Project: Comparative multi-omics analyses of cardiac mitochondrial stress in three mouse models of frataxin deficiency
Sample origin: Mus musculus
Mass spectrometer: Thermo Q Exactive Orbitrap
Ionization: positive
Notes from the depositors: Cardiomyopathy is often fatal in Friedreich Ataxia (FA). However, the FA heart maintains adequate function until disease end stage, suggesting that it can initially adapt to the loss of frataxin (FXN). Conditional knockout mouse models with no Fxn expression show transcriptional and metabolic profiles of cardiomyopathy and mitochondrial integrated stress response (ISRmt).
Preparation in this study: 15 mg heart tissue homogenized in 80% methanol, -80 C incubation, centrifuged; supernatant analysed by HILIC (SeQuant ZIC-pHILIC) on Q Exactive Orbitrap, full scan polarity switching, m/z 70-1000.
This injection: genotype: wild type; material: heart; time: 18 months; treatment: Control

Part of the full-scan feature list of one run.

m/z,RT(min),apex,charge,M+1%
253.081,13.78,3.1e4,-,-
394.091,13.80,7.9e4,-,-
136.057,13.80,4.4e4,-,-
274.014,13.82,3.9e4,-,-
426.007,13.84,5.9e4,-,-
193.131,13.84,5.4e4,-,-
207.639,13.84,3.8e4,-,-
191.135,13.84,3.5e4,-,-
156.077,13.86,2.4e5,-,-
246.109,13.86,1.5e5,-,-
137.071,13.86,5.8e4,-,-
657.122,13.86,5.3e4,-,-
519.178,13.86,4.7e4,-,-
637.113,13.86,4.6e4,-,-
113.090,13.86,3.8e4,-,-
824.246,13.86,3.7e4,-,-
486.042,13.86,3.2e4,-,-
399.144,13.86,3.2e4,-,-
635.141,13.88,5.0e5,1,24
402.226,13.88,6.0e4,-,-
172.096,13.88,3.2e4,-,-
112.050,13.90,1.2e5,-,-
143.118,13.90,3.6e4,-,-
307.083,13.92,3.5e5,2,25
249.071,13.92,1.0e5,-,-
192.050,13.92,6.2e4,-,-
288.228,13.92,4.9e4,-,-
250.051,13.92,3.9e4,-,-
106.086,13.92,3.2e4,-,-
735.094,13.92,3.2e4,-,-
315.158,13.95,5.5e4,-,-
568.137,13.95,4.4e4,-,-
223.082,13.95,3.4e4,-,-
509.155,13.97,3.9e4,-,-
120.102,13.97,3.6e4,-,-
187.000,14.03,2.3e5,-,-
208.982,14.03,9.4e4,-,-
204.027,14.03,5.2e4,-,-
248.076,14.05,9.7e4,-,-
230.964,14.05,8.5e4,-,-
328.940,14.05,4.0e4,-,-
654.060,14.08,6.6e4,-,-
604.104,14.08,6.2e4,1,21
330.072,14.08,5.4e4,-,-
854.122,14.08,3.3e4,-,-
181.083,14.10,3.1e4,-,-
142.948,14.12,1.8e5,-,-
240.925,14.12,4.1e4,-,-
238.038,14.14,6.1e4,-,-
262.906,14.14,5.2e4,-,-
424.101,14.16,3.3e4,-,-
188.139,14.16,3.2e4,-,-
590.089,14.19,1.1e5,1,18
133.097,14.21,4.7e5,1,5
116.070,14.21,4.4e5,1,6
115.086,14.21,1.7e5,-,-
277.103,14.21,7.9e4,-,-
212.106,14.21,4.9e4,-,-
347.228,14.23,6.6e4,-,-
689.064,14.25,2.6e5,1,23
74.119,14.25,7.0e4,-,-
711.046,14.25,6.3e4,-,-
116.107,14.29,3.6e4,-,-
98.096,14.29,3.1e4,-,-
372.045,14.32,3.0e4,-,-
372.216,14.34,1.2e5,1,18
355.018,14.34,1.1e5,-,-
173.128,14.34,7.0e4,-,-
164.930,14.34,5.4e4,-,-
212.105,14.34,4.5e4,-,-
130.086,14.36,2.1e5,1,6
158.621,14.36,1.6e5,-,-
263.087,14.36,8.8e4,-,-
183.974,14.36,6.4e4,-,-
144.102,14.36,5.2e4,-,-
397.102,14.36,3.8e4,-,-
640.044,14.36,2.9e4,-,-
142.086,14.38,1.4e5,-,-
113.107,14.38,8.5e4,-,-
524.152,14.38,5.0e4,-,-
160.097,14.38,3.4e4,-,-
313.064,14.40,3.4e5,1,13
134.045,14.40,1.3e5,-,-
394.145,14.40,6.2e4,-,-
329.037,14.40,3.7e4,-,-
136.057,14.40,3.2e4,-,-
249.071,14.45,2.0e5,1,12
412.004,14.51,8.1e4,-,-
537.098,14.51,7.0e4,2,48
747.100,14.51,3.0e4,-,-
579.128,14.53,3.2e4,-,-
332.019,14.55,2.0e5,1,11
757.055,14.55,1.0e5,1,24
168.989,14.55,3.1e4,-,-
735.074,14.58,1.9e5,1,22
350.030,14.58,1.3e5,-,-
405.996,14.58,4.0e4,-,-
290.207,14.60,1.5e5,1,14
746.097,14.60,1.0e5,-,-
811.064,14.60,9.6e4,1,24
152.056,14.60,9.0e4,-,-
212.087,14.60,7.3e4,-,-
212.105,14.60,6.4e4,-,-
509.970,14.60,5.3e4,-,-
833.046,14.60,3.7e4,-,-
752.100,14.60,3.4e4,-,-
142.938,14.64,5.8e4,-,-
355.056,14.64,4.8e4,-,-
183.965,14.64,3.7e4,-,-
705.063,14.64,3.4e4,-,-
466.013,14.66,1.9e5,1,13
606.084,14.66,9.3e4,1,20
344.148,14.66,5.8e4,-,-
360.012,14.68,1.2e5,-,-
145.108,14.68,4.4e4,-,-
248.076,14.71,4.1e4,-,-
204.032,14.71,3.8e4,-,-
390.079,14.73,3.1e5,1,14
412.061,14.73,4.0e4,-,-
487.996,14.73,3.6e4,-,-
113.046,14.73,3.5e4,-,-
260.171,14.73,3.3e4,-,-
142.948,14.75,1.0e5,-,-
164.930,14.75,4.0e4,-,-
128.953,14.75,3.8e4,-,-
183.974,14.75,3.4e4,-,-
268.163,14.77,5.8e4,-,-
506.958,14.79,3.1e4,-,-
502.002,14.81,1.7e5,1,11
247.178,14.81,1.1e5,-,-
484.975,14.84,9.7e4,-,-
258.110,14.86,1.4e5,-,-
689.120,14.86,7.1e4,-,-
132.071,14.86,6.8e4,-,-
784.026,14.86,5.1e4,-,-
349.074,14.86,4.5e4,-,-
221.110,14.86,3.1e4,-,-
586.176,14.88,1.3e5,1,16
212.104,14.88,4.5e4,-,-
178.122,14.88,3.4e4,-,-
123.594,14.90,9.1e4,-,-
327.085,14.90,8.2e4,-,-
460.949,14.90,6.2e4,-,-
246.191,14.90,4.3e4,-,-
424.982,14.90,3.0e4,-,-
702.981,14.92,4.5e5,1,15
340.019,14.92,2.4e5,1,8
358.029,14.92,1.8e5,-,-
724.963,14.92,1.1e5,1,15
704.952,14.92,1.0e5,-,-
127.039,14.92,4.9e4,-,-
574.072,14.92,4.9e4,-,-
688.984,14.92,4.7e4,-,-
239.102,14.92,4.6e4,-,-
378.958,14.92,4.6e4,-,-
415.134,14.92,4.6e4,-,-
698.024,14.92,4.4e4,-,-
708.036,14.92,3.9e4,-,-
381.987,14.92,3.8e4,-,-
847.998,14.92,3.8e4,-,-
207.005,14.92,3.4e4,-,-
710.967,14.92,3.1e4,-,-
405.986,14.92,3.0e4,-,-
554.999,14.94,5.3e4,-,-
256.042,14.94,3.0e4,-,-
316.051,14.96,1.8e5,1,20
210.061,14.96,1.1e5,-,-
483.991,14.96,8.2e4,-,-
297.056,14.96,7.5e4,-,-
356.057,14.96,3.5e4,-,-
556.987,14.96,3.4e4,-,-
204.123,14.98,4.6e5,-,-
133.074,14.98,2.4e5,-,-
275.024,14.98,5.8e4,-,-
248.149,14.98,4.1e4,-,-
176.103,14.98,3.3e4,-,-
277.013,15.00,3.1e4,-,-
726.937,15.02,3.9e4,-,-
236.998,15.05,1.4e5,-,-
360.068,15.05,4.3e4,-,-
261.121,15.05,3.3e4,-,-
426.966,15.05,3.2e4,-,-
384.966,15.09,2.5e5,1,6
487.212,15.09,9.9e4,1,16
400.969,15.09,4.9e4,-,-
400.941,15.09,3.0e4,-,-
406.949,15.11,3.7e4,-,-
306.075,15.15,3.5e5,1,11
328.057,15.18,3.9e4,-,-
325.160,15.20,1.8e5,1,13
159.610,15.20,1.4e5,2,14
262.128,15.20,5.3e4,-,-
174.124,15.22,5.3e4,-,-
509.090,15.24,1.2e5,1,16
147.105,15.24,1.1e5,-,-
487.108,15.29,1.6e5,1,14
531.072,15.29,4.2e4,-,-
130.081,15.29,3.7e4,-,-
169.094,15.31,2.6e5,-,-
191.076,15.31,1.9e5,-,-
